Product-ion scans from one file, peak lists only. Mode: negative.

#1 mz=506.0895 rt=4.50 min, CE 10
mz rel_int
304.0147 999
305.0177 122
461.0910 94
462.0991 24
506.0965 41

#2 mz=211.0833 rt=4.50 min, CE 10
mz rel_int
164.9444 5
167.9177 8
183.0882 5
193.0476 7
211.0831 999

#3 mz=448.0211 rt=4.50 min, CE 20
mz rel_int
104.9270 21
129.9715 202
155.9507 487
161.9613 63
189.9563 26
199.9406 999
200.9433 49
258.0091 140
276.0197 162
316.0511 137
317.0537 23
331.0603 22
334.1190 54
342.0302 20
344.9811 30
345.0168 25
358.0256 23
359.0919 22
360.0409 64
381.0151 58
404.0041 25
404.0307 46
448.0214 34

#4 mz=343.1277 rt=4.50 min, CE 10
mz rel_int
116.9287 74
117.0559 74
203.0821 19
213.9445 14
276.0614 10
296.9751 12
343.1274 999

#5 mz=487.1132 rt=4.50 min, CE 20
mz rel_int
261.0405 999
262.0440 107
283.0226 133
374.0568 52
429.1526 20

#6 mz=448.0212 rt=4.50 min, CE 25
mz rel_int
104.9273 56
129.9715 486
155.9507 754
156.9533 30
161.9614 50
189.9565 51
199.9405 999
200.9427 50
258.0090 159
276.0197 210
277.0225 21
316.0508 77
331.0607 65
334.1193 71
344.9815 62
345.0170 27
352.9894 20
359.0922 67
381.0147 128

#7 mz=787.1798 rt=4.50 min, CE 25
mz rel_int
99.0088 55
171.9466 220
203.0827 25
212.9493 192
229.9520 87
245.9468 248
261.0096 47
304.9991 128
312.0200 36
319.0146 27
346.0018 25
348.0700 138
363.0050 26
378.9520 24
380.0066 130
381.0152 999
382.0195 101
388.0372 30
423.0493 265
424.0529 26
425.0059 32
453.0236 402
454.0282 57
497.0650 324
498.0684 61
539.0990 83
583.0905 39
584.0956 28

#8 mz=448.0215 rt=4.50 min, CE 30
mz rel_int
89.9401 42
100.9329 28
103.9194 33
104.9273 116
116.9277 42
127.9557 29
129.9716 943
145.9663 38
155.9509 999
171.9459 26
174.9554 27
189.9563 113
199.9407 719
225.0642 38
258.0094 154
270.0456 31
276.0199 197
277.0057 37
287.0349 29
331.0607 97
334.1192 88
344.0660 28
344.9810 79
359.0924 80
380.9468 32
381.0154 190
382.0177 27
402.0763 25

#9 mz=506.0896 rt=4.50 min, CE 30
mz rel_int
147.9373 24
199.0082 30
203.0820 48
213.0111 32
216.9823 30
225.9826 30
230.0139 23
258.0091 999
259.0165 239
275.0118 59
276.0199 88
281.0593 23
284.0126 25
286.0155 37
287.0349 64
302.0551 73
303.0069 203
304.0147 480
305.0176 62
330.0177 230
332.0335 25
348.0278 28
388.0748 25
433.0236 44
440.0671 25
460.0955 25
460.1395 49
461.0909 426

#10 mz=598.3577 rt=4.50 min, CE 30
mz rel_int
96.9605 58
339.2037 44
382.2468 80
468.2939 71
552.3512 999
553.3541 245

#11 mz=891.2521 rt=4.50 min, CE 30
mz rel_int
203.0824 48
225.0636 25
330.0179 117
331.0214 22
353.0073 88
354.0108 23
427.1385 24
445.1178 46
460.0950 22
461.0912 999
462.0942 192
483.0714 71
484.0780 36
501.0837 152
502.0881 32

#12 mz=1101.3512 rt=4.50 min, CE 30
mz rel_int
445.1190 999
446.1229 116
467.1010 528
468.1035 75

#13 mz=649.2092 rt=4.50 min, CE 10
mz rel_int
445.1184 133
446.1216 11
649.2080 999

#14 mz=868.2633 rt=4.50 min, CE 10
mz rel_int
461.0891 40
462.0989 999
463.1018 114
620.1830 82
664.1727 527
665.1755 107
868.2622 72

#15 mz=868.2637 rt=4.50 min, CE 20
mz rel_int
375.0676 27
461.0906 73
462.0993 999
463.1023 127

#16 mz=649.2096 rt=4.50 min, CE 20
mz rel_int
445.1190 999
446.1223 141
649.2086 89

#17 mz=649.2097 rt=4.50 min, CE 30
mz rel_int
314.0460 35
445.1191 999
446.1223 138

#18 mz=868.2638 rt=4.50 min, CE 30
mz rel_int
198.9574 50
200.9605 29
201.9684 45
203.0827 22
242.9990 57
243.9940 33
258.0099 186
275.0127 32
276.0205 366
277.0234 22
286.0046 30
287.0365 240
288.0376 24
314.0513 22
329.0232 25
330.0183 230
331.0261 273
332.0320 35
344.0338 23
345.0416 92
348.0289 25
375.0676 785
376.0707 83
401.0832 87
416.0941 116
461.0915 397
462.0993 999
463.1024 125

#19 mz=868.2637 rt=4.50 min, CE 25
mz rel_int
276.0203 28
287.0363 36
330.0183 55
331.0260 75
345.0416 36
375.0675 186
416.0941 29
461.0911 135
462.0993 999
463.1023 127

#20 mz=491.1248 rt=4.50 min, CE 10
mz rel_int
287.0346 51
445.1186 150
446.1218 25
491.1241 999

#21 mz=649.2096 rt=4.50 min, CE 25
mz rel_int
445.1191 999
446.1223 137

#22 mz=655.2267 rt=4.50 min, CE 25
mz rel_int
203.0827 396
225.0647 925
226.0681 54
428.1417 31
429.1542 990
430.1574 139
431.1299 21
451.1362 999
452.1394 140

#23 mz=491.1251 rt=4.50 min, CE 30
mz rel_int
203.0825 26
287.0349 984
288.0385 93
314.0458 61
445.1190 999
446.1221 195

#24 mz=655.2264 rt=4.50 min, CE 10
mz rel_int
429.1537 308
430.1568 36
451.1357 999
452.1389 125
655.2249 392

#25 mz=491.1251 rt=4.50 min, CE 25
mz rel_int
287.0349 862
288.0384 81
445.1189 999
446.1222 197
491.1245 27

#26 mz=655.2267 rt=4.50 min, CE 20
mz rel_int
203.0825 59
225.0644 133
429.1540 818
430.1573 109
451.1361 999
452.1393 132

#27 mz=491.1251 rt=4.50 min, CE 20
mz rel_int
287.0348 698
288.0383 63
445.1189 999
446.1221 193
491.1245 194

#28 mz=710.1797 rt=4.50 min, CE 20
mz rel_int
304.0150 635
305.0179 51
330.0180 34
375.0674 28
461.0906 70
462.0991 999
463.1021 148
483.0946 22

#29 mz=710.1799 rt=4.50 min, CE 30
mz rel_int
203.0825 55
242.9986 41
258.0097 500
259.0140 25
276.0203 182
279.0031 143
287.0361 142
304.0151 999
305.0181 79
330.0180 194
331.0259 155
345.0415 38
348.0702 21
353.0079 37
355.0083 34
375.0673 380
376.0704 41
401.0831 41
416.0939 59
445.1196 23
461.0910 155
462.0991 453
463.1024 57

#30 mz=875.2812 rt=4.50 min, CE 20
mz rel_int
445.1191 999
446.1224 101
467.1009 618
468.1039 67
649.2086 425
650.2113 67
671.1905 306
672.1933 55

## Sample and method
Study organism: Homo sapiens
Project: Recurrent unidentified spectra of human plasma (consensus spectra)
